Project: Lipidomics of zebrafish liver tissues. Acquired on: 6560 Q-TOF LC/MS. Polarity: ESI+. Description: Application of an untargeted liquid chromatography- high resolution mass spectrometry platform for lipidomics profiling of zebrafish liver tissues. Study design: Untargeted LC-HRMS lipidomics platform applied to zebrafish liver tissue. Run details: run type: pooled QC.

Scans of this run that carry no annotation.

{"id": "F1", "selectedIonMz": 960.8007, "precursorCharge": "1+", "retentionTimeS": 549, "msms": [[76.076, 14], [94.039, 6], [294.951, 6], [298.345, 100], [604.535, 5], [687.643, 10], [757.610, 8], [960.791, 17]]}

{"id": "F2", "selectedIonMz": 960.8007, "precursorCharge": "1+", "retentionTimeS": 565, "msms": [[69.072, 6], [173.129, 10], [298.348, 100], [536.314, 5], [711.437, 5], [960.793, 17]]}

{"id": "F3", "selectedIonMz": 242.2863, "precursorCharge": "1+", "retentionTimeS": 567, "msms": [[130.083, 27], [196.966, 8], [242.285, 100]]}

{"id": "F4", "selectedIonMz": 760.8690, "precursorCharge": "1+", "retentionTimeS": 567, "msms": [[89.062, 5], [184.073, 77], [185.082, 16], [283.119, 5], [291.196, 5], [299.222, 6], [350.216, 4], [434.308, 6], [760.865, 100]]}

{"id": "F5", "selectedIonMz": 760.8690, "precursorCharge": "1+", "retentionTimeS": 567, "msms": [[125.059, 8], [184.073, 34], [203.108, 12], [371.111, 3], [445.115, 4], [567.511, 2], [575.251, 3], [697.477, 4], [744.445, 3], [760.862, 100]]}

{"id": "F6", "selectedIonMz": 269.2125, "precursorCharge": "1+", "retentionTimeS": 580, "msms": [[71.083, 86], [177.162, 100], [195.064, 53], [223.981, 24], [269.209, 66]]}

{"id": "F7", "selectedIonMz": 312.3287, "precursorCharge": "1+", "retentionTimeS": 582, "msms": [[88.046, 35], [191.073, 10], [241.100, 21], [253.129, 18], [295.229, 23], [312.325, 100]]}

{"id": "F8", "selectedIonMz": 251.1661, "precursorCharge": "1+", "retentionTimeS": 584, "msms": [[77.037, 24], [173.096, 8], [177.090, 18], [223.976, 100], [224.971, 5], [226.174, 8], [232.069, 11], [233.120, 10]]}

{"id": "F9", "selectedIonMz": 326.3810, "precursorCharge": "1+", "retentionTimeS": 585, "msms": [[207.106, 8], [221.120, 7], [326.380, 100]]}

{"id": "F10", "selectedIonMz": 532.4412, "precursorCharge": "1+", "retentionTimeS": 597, "msms": [[69.069, 39], [89.006, 96], [89.061, 24], [107.048, 72], [115.020, 100], [115.091, 18], [143.014, 32], [245.129, 33], [283.127, 23], [314.345, 15], [329.216, 49], [369.118, 9]]}

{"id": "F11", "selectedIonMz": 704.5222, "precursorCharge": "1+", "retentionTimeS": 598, "msms": [[89.060, 13], [117.015, 29], [133.062, 20], [144.018, 7], [146.011, 18], [283.174, 13], [297.082, 6], [371.100, 13], [417.309, 24], [547.333, 24], [687.481, 34], [687.606, 7], [704.512, 100]]}

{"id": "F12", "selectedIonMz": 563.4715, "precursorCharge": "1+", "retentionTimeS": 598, "msms": [[104.062, 5], [107.051, 10], [117.087, 9], [181.047, 33], [209.114, 6], [229.157, 19], [237.112, 100], [264.267, 7], [282.281, 21], [314.341, 33], [471.390, 19], [507.400, 17], [517.469, 8]]}
